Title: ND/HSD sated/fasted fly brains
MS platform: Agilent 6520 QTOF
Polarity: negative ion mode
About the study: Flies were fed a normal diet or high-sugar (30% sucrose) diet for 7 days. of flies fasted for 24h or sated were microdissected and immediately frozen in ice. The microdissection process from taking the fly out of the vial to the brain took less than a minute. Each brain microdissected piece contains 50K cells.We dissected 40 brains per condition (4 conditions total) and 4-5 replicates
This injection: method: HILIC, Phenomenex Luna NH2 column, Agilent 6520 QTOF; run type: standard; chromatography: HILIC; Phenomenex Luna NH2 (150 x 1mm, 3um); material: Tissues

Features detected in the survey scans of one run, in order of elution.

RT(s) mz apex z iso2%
1581 291.085 1.1e3 - -
1581 492.800 9.9e2 - -
1581 257.926 9.4e2 - -
1581 155.062 9.4e2 - -
1581 518.848 8.5e2 - -
1581 272.882 8.4e2 - -
1581 318.885 8.2e2 - -
1581 413.871 7.6e2 - -
1581 442.865 7.2e2 - -
1581 440.874 6.8e2 - -
1581 521.004 6.5e2 - -
1581 807.992 6.5e2 - -
1581 276.879 6.4e2 - -
1581 373.861 5.5e2 - -
1581 527.966 5.0e2 - -
1581 352.986 5.0e2 - -
1581 330.997 4.8e2 - -
1581 355.855 4.5e2 - -
1582 272.886 1.1e3 - -
1582 138.935 9.5e2 - -
1582 150.939 7.7e2 - -
1582 116.963 7.7e2 - -
1582 285.094 7.3e2 - -
1582 500.837 5.7e2 - -
1582 596.792 5.5e2 - -
1582 59.015 5.5e2 - -
1582 551.824 5.4e2 - -
1582 296.882 4.7e2 - -
1583 432.831 1.2e3 - -
1583 287.911 1.0e3 - -
1583 366.887 1.0e3 - -
1583 275.879 8.7e2 - -
1583 252.923 8.0e2 - -
1583 551.766 6.8e2 - -
1583 259.923 6.5e2 - -
1583 165.136 6.1e2 - -
1583 365.891 5.5e2 - -
1584 457.832 9.5e2 - -
1584 208.070 7.8e2 - -
1584 295.887 7.3e2 - -
1584 255.233 7.3e2 - -
1584 348.862 6.6e2 - -
1584 350.858 6.3e2 - -
1584 283.265 5.1e2 - -
1585 1034.990 9.8e2 - -
1585 968.003 6.6e2 - -
1585 630.782 5.9e2 - -
1588 390.958 4.6e2 - -
1589 197.043 5.8e2 - -
1590 440.870 4.7e2 - -
1591 408.881 6.0e2 - -
1591 554.814 5.4e2 - -
1591 399.866 5.1e2 - -
1591 271.881 4.6e2 - -
1592 275.019 7.2e2 - -
1593 442.873 4.9e2 - -
1594 197.040 6.6e2 - -
1594 373.865 4.9e2 - -
1595 173.076 9.0e2 - -
1595 432.835 7.4e2 - -
1596 194.938 8.2e2 - -
1597 285.098 7.0e2 - -
1597 306.077 5.5e2 - -
1598 275.015 9.0e2 - -
1598 252.925 6.1e2 - -
1602 442.865 6.4e2 - -
1602 440.867 5.3e2 - -
1604 414.819 9.1e2 - -
1604 330.904 7.6e2 - -
1604 212.914 7.6e2 - -
1604 415.874 5.6e2 - -
1604 252.922 5.4e2 - -
1605 318.891 5.7e2 - -
1605 984.000 5.1e2 - -
1607 312.988 7.7e2 - -
1608 272.887 9.0e2 - -
1608 491.808 6.2e2 - -
1608 374.861 4.8e2 - -
1609 554.819 5.5e2 - -
1614 116.964 6.7e2 - -
1615 270.933 1.1e3 - -
1615 155.062 8.7e2 - -
1615 350.855 6.9e2 - -
1615 374.853 5.9e2 - -
1615 881.026 5.5e2 - -
1615 629.760 4.7e2 - -
1616 455.835 6.0e2 - -
1616 339.896 5.9e2 - -
1616 306.078 5.1e2 - -
1616 450.832 4.6e2 - -
1617 248.973 1.1e3 - -
1617 259.920 8.6e2 - -
1617 175.959 6.8e2 - -
1617 208.074 6.6e2 - -
1617 197.042 6.0e2 - -
1617 365.889 6.0e2 - -
1619 390.966 4.9e2 - -
1620 586.334 8.2e2 - -
1620 260.921 7.6e2 - -
1620 458.831 7.1e2 - -
1620 295.893 7.1e2 - -
1620 271.880 5.9e2 - -
1620 444.866 4.5e2 - -
1621 253.022 1.2e3 - -
1621 150.942 1.0e3 - -
1621 691.977 1.0e3 - -
1621 275.881 9.7e2 - -
1621 628.745 9.7e2 - -
1621 168.965 9.6e2 - -
1621 275.015 7.5e2 - -
1621 413.876 7.3e2 - -
1621 94.981 7.2e2 - -
1622 431.838 1.2e3 - -
1622 114.927 1.1e3 - -
1622 312.984 1.1e3 - -
1622 318.889 9.9e2 - -
1622 426.023 8.7e2 - -
1622 440.874 7.8e2 - -
1622 518.852 7.8e2 - -
1622 508.807 5.0e2 - -
1622 672.754 4.7e2 - -
1623 208.070 1.1e3 - -
1623 199.000 8.2e2 - -
1623 59.016 7.5e2 - -
1623 442.021 7.3e2 - -
1623 177.040 6.9e2 - -
1623 318.149 6.9e2 - -
1623 235.922 6.4e2 - -
1623 374.859 6.2e2 - -
1623 176.941 6.0e2 - -
1623 211.920 5.8e2 - -
1623 157.946 5.2e2 - -
1623 373.864 5.2e2 - -
1623 152.934 5.0e2 - -
1624 536.807 1.1e3 - -
1624 330.849 9.9e2 - -
1624 289.911 8.9e2 - -
1624 416.271 8.3e2 - -
1624 330.994 7.7e2 - -
1624 968.007 5.9e2 - -
1624 275.104 5.5e2 - -
1624 339.900 5.2e2 - -
1624 408.825 5.2e2 - -
1624 537.802 4.6e2 - -
1625 415.870 9.1e2 - -
1625 295.889 6.3e2 - -
1625 192.072 6.3e2 - -
1626 168.963 6.6e2 - -
1626 314.897 6.2e2 - -
1627 157.123 1.1e3 - -
1627 348.867 7.9e2 - -
1627 116.963 7.7e2 - -
1627 177.043 7.6e2 - -
1628 174.058 9.5e2 - -
1628 272.886 7.6e2 - -
1628 209.933 7.0e2 - -
1629 235.183 1.2e3 - -
1629 285.098 1.0e3 - -
1629 290.907 7.3e2 - -
1629 518.845 5.9e2 - -
1630 207.001 6.7e2 - -
1630 477.835 5.4e2 - -
1630 196.992 5.3e2 - -
1631 226.013 1.1e3 - -
1631 200.002 5.2e2 - -
1632 315.254 5.9e2 - -
1633 314.022 7.1e2 - -
1633 290.909 5.2e2 - -
1633 313.899 4.6e2 - -
1634 174.062 8.2e2 - -
1634 94.982 5.4e2 - -
1636 212.917 9.1e2 - -
1636 807.995 5.6e2 - -
1637 171.138 7.4e2 - -
1637 209.071 4.8e2 - -
1638 235.185 1.1e3 - -
1639 208.073 9.4e2 - -
1639 571.312 8.0e2 - -
1639 209.011 6.9e2 - -
1639 365.896 4.5e2 - -
1640 380.977 7.0e2 - -
1643 209.937 7.0e2 - -
1643 253.025 6.7e2 - -
1643 192.072 5.7e2 - -
1643 444.975 5.6e2 - -
1643 295.890 4.9e2 - -
1643 390.971 4.6e2 - -
1644 571.322 1.0e3 - -
1644 330.988 9.7e2 - -
1644 289.908 5.8e2 - -
1645 461.309 6.0e2 - -
1645 557.301 5.2e2 - -
1646 227.201 6.5e2 - -
1646 1042.051 4.7e2 - -
1646 1016.983 4.6e2 - -
1647 209.934 6.4e2 - -
1647 276.881 5.4e2 - -
1647 236.183 4.7e2 - -
1647 458.829 4.6e2 - -
1649 271.158 5.9e2 - -
1649 524.206 4.7e2 - -
1650 318.148 4.8e2 - -
1651 249.157 5.0e2 - -
1652 311.171 9.0e2 - -
1652 241.219 8.3e2 - -
1652 157.090 6.1e2 - -
1653 275.883 6.1e2 - -
1654 227.111 4.7e2 - -
1655 339.202 5.0e2 - -
1656 594.780 7.4e2 - -
1657 572.314 4.9e2 - -
1658 1034.992 8.9e2 - -
1658 532.091 6.6e2 - -
1659 199.171 6.8e2 - -
1659 227.107 6.1e2 - -
1659 533.807 5.3e2 - -
1660 706.995 5.5e2 - -
1660 318.894 5.2e2 - -
1661 173.077 1.1e3 - -
1661 365.889 8.8e2 - -
1661 431.836 8.3e2 - -
1661 257.928 5.8e2 - -
1661 194.937 5.7e2 - -
1661 115.077 4.9e2 - -
1662 491.801 9.2e2 - -
1662 195.038 6.8e2 - -
1662 225.510 5.5e2 - -
1662 209.066 5.4e2 - -
1663 268.902 7.1e2 - -
1664 628.748 5.1e2 - -
1664 444.866 5.1e2 - -
1664 138.936 4.9e2 - -
1665 193.054 9.3e2 - -
1665 174.059 7.5e2 - -
1665 524.210 4.8e2 - -
1666 256.234 5.7e2 - -
1667 215.016 1.0e3 - -
1667 551.770 5.2e2 - -
1667 373.869 5.0e2 - -
1668 122.033 1.2e3 - -
1668 586.330 1.0e3 - -
1668 330.993 7.1e2 - -
1669 518.847 5.2e2 - -
1670 550.767 9.9e2 - -
1670 413.870 5.8e2 - -
1670 152.929 5.6e2 - -
1670 346.876 5.6e2 - -
1670 451.301 5.4e2 - -
1670 227.201 5.3e2 - -
1670 199.168 5.0e2 - -
1670 367.888 4.7e2 - -
1671 536.806 8.5e2 - -
1671 431.831 8.0e2 - -
1671 330.987 7.4e2 - -
1671 155.060 6.4e2 - -
1671 209.008 6.1e2 - -
1671 612.786 6.1e2 - -
1671 120.037 4.9e2 - -
1672 312.984 7.4e2 - -
1672 325.016 6.7e2 - -
1672 225.511 6.0e2 - -
1672 132.997 6.0e2 - -
1672 284.269 5.7e2 - -
1672 578.815 5.7e2 - -
1672 1016.987 5.5e2 - -
1672 1031.979 5.3e2 - -
1672 196.997 5.0e2 - -
1673 137.937 7.9e2 - -
1673 177.039 7.2e2 - -
1673 211.929 5.8e2 - -
1673 116.963 5.1e2 - -
1674 253.021 9.9e2 - -
1674 413.825 9.7e2 - -
1674 431.837 8.5e2 - -
1674 150.938 8.0e2 - -
1674 276.882 5.7e2 - -
1675 290.907 6.8e2 - -
1675 268.900 6.6e2 - -
1675 138.934 6.4e2 - -
1675 192.070 6.1e2 - -
1675 168.963 5.6e2 - -
1675 330.846 5.0e2 - -
1675 881.031 4.9e2 - -
1676 318.887 7.0e2 - -
1676 215.680 5.7e2 - -
1676 807.990 5.1e2 - -
1677 571.313 1.1e3 - -
1677 318.148 4.9e2 - -
1678 137.936 8.1e2 - -
1678 440.878 4.9e2 - -
1679 171.139 9.2e2 - -
1679 552.805 6.3e2 - -
1679 275.879 5.7e2 - -
1680 209.934 1.0e3 - -
1680 215.348 8.9e2 - -
1680 330.850 5.7e2 - -
1680 455.835 4.8e2 - -
1681 247.043 1.1e3 - -
1681 268.903 6.5e2 - -
1681 196.993 6.2e2 - -
1682 257.925 7.3e2 - -
1682 958.977 5.7e2 - -
1683 259.920 6.9e2 - -
1683 706.994 4.7e2 - -
1684 247.042 1.2e3 - -
1684 444.863 6.1e2 - -
1684 171.103 4.6e2 - -
1686 120.037 5.1e2 - -
1686 315.256 4.6e2 - -
1687 174.058 7.1e2 - -
1687 492.800 6.0e2 - -
1687 1031.987 6.0e2 - -
1689 440.871 5.2e2 - -
1690 365.889 7.4e2 - -
1691 272.878 8.9e2 - -
1691 431.835 7.9e2 - -
1691 215.679 5.9e2 - -
1692 586.331 1.0e3 - -
1692 209.064 6.7e2 - -
1692 192.068 5.3e2 - -
1692 115.077 5.2e2 - -
1693 442.866 9.6e2 - -
1693 353.858 9.3e2 - -
1693 380.974 4.8e2 - -
1694 225.011 9.5e2 - -
1694 457.835 5.7e2 - -
1694 152.931 5.5e2 - -
1695 268.898 6.9e2 - -
1695 138.936 6.2e2 - -
1695 155.061 6.0e2 - -
1695 199.171 4.9e2 - -
1695 1016.998 4.9e2 - -
1696 323.021 1.1e3 - -
1696 289.907 8.3e2 - -
1696 520.837 5.2e2 - -
1696 330.909 4.8e2 - -
1697 275.881 5.9e2 - -
1697 227.203 5.3e2 - -
1697 268.156 4.9e2 - -
1698 257.921 5.7e2 - -
1698 281.246 4.6e2 - -
1699 168.965 7.4e2 - -
1699 116.962 6.8e2 - -
1701 253.019 8.8e2 - -
1703 257.925 7.0e2 - -
1703 323.525 5.2e2 - -
1703 275.105 4.9e2 - -
1703 367.882 4.6e2 - -
1704 365.888 7.0e2 - -
1704 413.828 6.6e2 - -
1705 413.819 7.6e2 - -
1705 293.173 7.5e2 - -
1705 628.740 5.3e2 - -
1705 1031.971 4.9e2 - -
1706 249.027 6.7e2 - -
1706 215.680 6.2e2 - -
1706 272.883 5.6e2 - -
1706 390.817 5.1e2 - -
1706 152.932 4.9e2 - -
1707 174.059 7.3e2 - -
1707 268.902 5.7e2 - -
1707 518.841 5.1e2 - -
1708 271.158 5.8e2 - -
1708 881.024 4.7e2 - -
1709 432.836 4.9e2 - -
1709 138.935 4.7e2 - -
1710 253.022 9.8e2 - -
1710 330.990 6.9e2 - -
1710 115.076 6.2e2 - -
1711 215.347 9.2e2 - -
1711 413.821 7.8e2 - -
1711 594.772 7.3e2 1 -
1711 295.891 6.0e2 - -
1712 997.016 9.5e2 - -
1712 268.897 6.3e2 - -
1712 280.983 4.6e2 - -
1713 193.053 1.1e3 - -
1713 435.083 9.8e2 - -
1713 177.043 9.7e2 - -
1713 457.830 5.6e2 - -
1713 578.811 5.4e2 - -
1714 293.177 9.4e2 - -
1714 442.863 9.0e2 - -
1714 417.076 6.2e2 - -
1714 212.918 6.0e2 - -
1714 192.072 5.4e2 - -
1715 235.181 1.2e3 - -
1715 323.024 1.1e3 - -
1715 171.137 7.5e2 - -
1715 318.891 6.6e2 - -
1715 432.831 6.1e2 - -
1715 415.872 5.7e2 - -
1715 345.015 5.5e2 - -
1716 533.811 5.7e2 - -
1716 168.962 5.7e2 - -
1716 458.825 4.9e2 - -
1717 353.857 9.4e2 - -
1717 114.927 7.4e2 - -
1717 209.066 5.6e2 - -
1718 272.880 6.1e2 - -
